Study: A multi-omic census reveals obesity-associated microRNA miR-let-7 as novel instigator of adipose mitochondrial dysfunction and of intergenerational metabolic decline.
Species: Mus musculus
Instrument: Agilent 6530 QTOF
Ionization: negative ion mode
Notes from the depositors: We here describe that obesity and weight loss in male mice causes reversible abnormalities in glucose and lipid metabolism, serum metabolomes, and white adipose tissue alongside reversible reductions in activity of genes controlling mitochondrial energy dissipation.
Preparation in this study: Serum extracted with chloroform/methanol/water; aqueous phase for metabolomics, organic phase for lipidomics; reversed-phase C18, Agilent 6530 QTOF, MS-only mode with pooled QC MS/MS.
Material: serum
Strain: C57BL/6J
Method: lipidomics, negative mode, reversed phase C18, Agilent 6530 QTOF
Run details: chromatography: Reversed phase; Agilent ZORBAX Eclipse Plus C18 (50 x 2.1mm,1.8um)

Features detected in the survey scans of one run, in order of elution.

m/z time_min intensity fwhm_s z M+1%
182.995 12.44 1.2e3 5 - -
449.012 12.45 1.8e3 5 - -
464.139 12.45 1.6e3 83 - -
363.252 12.45 1.2e3 10 - -
581.396 12.45 1.1e3 19 - -
469.205 12.46 2.5e3 18 - -
240.100 12.46 2.5e3 22 - -
358.999 12.47 2.2e3 59 - -
499.038 12.47 2.4e3 14 - -
611.013 12.47 1.8e3 29 - -
777.017 12.48 1.4e3 10 - -
359.189 12.48 1.1e3 18 - -
308.003 12.49 1.9e3 42 - -
309.181 12.49 1.3e3 4 - -
799.038 12.49 1.2e3 6 - -
170.011 12.49 1.2e3 5 - -
183.079 12.49 1.1e3 4 - -
693.010 12.50 2.0e3 13 - -
529.015 12.50 1.7e3 6 - -
241.094 12.50 1.1e3 4 - -
396.988 12.50 1.1e3 19 - -
1094.994 12.50 1.1e3 4 - -
793.018 12.50 1.1e3 3 - -
276.995 12.51 2.5e3 68 - -
219.008 12.51 1.3e3 14 - -
895.011 12.51 1.3e3 18 - -
958.977 12.52 1.1e3 27 - -
159.081 12.52 2.6e3 26 - -
848.987 12.52 1.6e3 65 - -
834.014 12.52 1.2e3 20 - -
261.140 12.52 1.1e3 14 - -
301.012 12.53 1.5e3 22 - -
270.094 12.53 1.2e3 13 - -
179.063 12.53 1.2e3 6 - -
373.204 12.53 1.2e3 10 - -
844.972 12.53 1.1e3 5 - -
113.074 12.54 2.8e3 13 - -
309.176 12.54 1.6e3 15 - -
814.993 12.54 1.3e3 44 - -
401.128 12.54 1.1e3 3 - -
297.085 12.54 1.1e3 4 - -
155.031 12.55 1.8e3 8 - -
212.103 12.55 1.3e3 19 - -
769.006 12.56 1.4e3 33 - -
423.128 12.57 1.5e3 15 - -
169.065 12.57 1.2e3 8 - -
276.995 12.57 2.4e3 5 - -
209.008 12.57 2.0e3 14 - -
271.089 12.57 1.6e3 9 - -
633.233 12.57 1.5e3 4 - -
777.009 12.57 1.2e3 5 - -
895.020 12.57 1.2e3 4 - -
225.028 12.58 2.0e3 24 - -
195.087 12.58 1.3e3 5 - -
403.124 12.58 1.1e3 9 - -
401.133 12.58 1.1e3 8 - -
489.296 12.58 1.1e3 53 - -
221.005 12.59 1.6e3 44 - -
182.992 12.59 1.2e3 10 - -
768.996 12.59 1.1e3 4 - -
322.992 12.59 1.1e3 19 - -
374.999 12.60 1.7e3 13 - -
179.063 12.60 1.4e3 32 - -
181.071 12.60 1.2e3 11 - -
356.969 12.61 1.6e3 56 - -
486.995 12.61 1.1e3 14 - -
269.247 12.61 1.2e3 5 - -
282.256 12.62 1.6e3 4 - -
375.003 12.62 1.6e3 7 - -
138.024 12.62 1.4e3 24 - -
569.001 12.62 1.1e3 4 - -
373.207 12.62 1.1e3 5 - -
483.137 12.62 1.1e3 26 - -
203.034 12.63 1.8e3 63 - -
289.020 12.63 1.1e3 5 - -
549.014 12.63 1.1e3 17 - -
139.013 12.64 1.2e3 4 - -
799.028 12.65 1.2e3 16 - -
620.029 12.65 1.2e3 48 - -
276.998 12.66 2.5e3 4 - -
311.171 12.66 1.8e3 76 - -
650.996 12.66 1.6e3 45 - -
353.212 12.66 1.2e3 8 - -
376.108 12.66 1.1e3 4 - -
1119.032 12.66 1.1e3 4 - -
776.616 12.66 1.1e3 23 - -
447.021 12.66 2.7e3 5 - -
551.221 12.66 2.0e3 2 - -
745.027 12.66 1.5e3 15 - -
382.139 12.66 1.3e3 7 - -
212.098 12.66 1.1e3 4 - -
529.014 12.67 1.8e3 4 - -
146.973 12.67 1.6e3 42 - -
421.160 12.67 1.2e3 3 - -
363.253 12.68 1.1e3 4 - -
170.014 12.68 1.1e3 3 - -
881.021 12.68 1.1e3 18 - -
1029.016 12.69 1.1e3 4 - -
373.199 12.69 1.1e3 3 - -
233.033 12.70 1.3e3 24 - -
1094.985 12.70 1.2e3 35 - -
195.087 12.70 1.1e3 5 - -
447.028 12.71 2.8e3 3 1 26
233.031 12.71 2.1e3 4 - -
792.866 12.71 2.0e3 4 - -
202.037 12.71 1.5e3 3 - -
1080.983 12.71 1.4e3 39 - -
656.892 12.71 1.4e3 5 - -
1062.013 12.71 1.3e3 30 - -
547.020 12.71 1.2e3 54 - -
962.044 12.71 1.2e3 16 - -
383.016 12.71 1.2e3 24 - -
1054.977 12.71 1.1e3 17 - -
472.009 12.72 2.4e3 72 - -
553.036 12.72 2.3e3 104 - -
997.008 12.72 1.4e3 54 - -
482.155 12.72 1.1e3 31 - -
711.019 12.73 1.4e3 106 - -
449.019 12.73 1.3e3 3 - -
456.032 12.73 1.2e3 16 - -
850.998 12.73 1.1e3 43 - -
769.002 12.74 1.3e3 10 - -
274.967 12.74 1.2e3 42 - -
467.008 12.74 1.1e3 18 - -
531.015 12.75 1.6e3 25 - -
695.019 12.75 1.6e3 6 - -
775.011 12.75 1.5e3 30 - -
1019.008 12.75 1.1e3 6 - -
286.189 12.75 1.1e3 39 - -
469.205 12.76 2.7e3 14 - -
282.256 12.76 1.6e3 8 - -
170.009 12.76 1.5e3 11 - -
421.160 12.76 1.3e3 4 - -
529.010 12.76 2.2e3 12 - -
978.993 12.76 1.3e3 34 - -
270.092 12.76 1.2e3 8 - -
203.105 12.76 1.2e3 22 - -
410.317 12.77 1.3e3 76 - -
827.016 12.77 1.1e3 10 - -
225.026 12.78 2.1e3 20 - -
134.050 12.78 1.6e3 56 - -
169.064 12.78 1.3e3 12 - -
217.165 12.78 1.1e3 3 - -
445.992 12.78 1.1e3 26 - -
146.976 12.78 1.1e3 4 - -
284.271 12.78 1.0e3 9 - -
239.002 12.79 1.3e3 16 - -
341.113 12.80 2.0e3 31 - -
389.294 12.80 1.6e3 61 - -
309.176 12.80 1.5e3 7 - -
325.183 12.80 1.2e3 2 - -
551.215 12.81 2.2e3 3 - -
732.994 12.81 1.6e3 38 - -
881.034 12.81 1.0e3 14 - -
101.002 12.81 2.4e3 4 - -
896.996 12.81 1.1e3 52 - -
375.182 12.82 1.8e3 112 - -
629.021 12.82 1.5e3 40 - -
401.132 12.82 1.1e3 8 - -
151.003 12.83 1.4e3 61 - -
363.989 12.83 1.1e3 23 - -
390.006 12.84 2.9e3 87 - -
301.010 12.84 1.5e3 10 - -
202.033 12.84 1.4e3 10 - -
170.012 12.84 1.1e3 26 - -
270.094 12.84 1.1e3 5 - -
486.991 12.84 1.1e3 11 - -
456.036 12.84 1.1e3 3 - -
209.008 12.85 1.6e3 29 - -
793.015 12.85 1.3e3 18 - -
977.012 12.86 1.2e3 42 - -
325.189 12.86 1.4e3 4 - -
435.171 12.86 1.3e3 4 - -
888.999 12.86 1.1e3 49 - -
1094.986 12.87 1.4e3 41 - -
394.983 12.88 1.1e3 4 - -
289.027 12.88 1.1e3 10 - -
367.035 12.88 1.1e3 5 - -
478.994 12.89 1.3e3 11 - -
706.978 12.89 1.2e3 36 - -
101.000 12.90 1.9e3 2 - -
219.010 12.90 1.1e3 9 - -
528.984 12.90 2.1e3 4 - -
456.025 12.90 1.2e3 5 - -
774.003 12.90 1.1e3 26 - -
611.009 12.91 2.2e3 25 - -
769.008 12.91 1.3e3 14 - -
827.019 12.92 1.1e3 10 - -
277.189 12.93 2.5e3 6 - -
449.022 12.93 1.4e3 3 - -
309.177 12.94 1.4e3 7 - -
363.254 12.94 1.2e3 4 - -
212.100 12.95 1.2e3 9 - -
311.168 12.95 1.5e3 4 - -
299.146 12.95 1.3e3 7 - -
793.017 12.96 1.4e3 9 - -
551.284 12.96 1.3e3 4 - -
203.104 12.96 1.2e3 5 - -
612.321 12.96 1.2e3 5 - -
448.031 12.96 1.1e3 6 - -
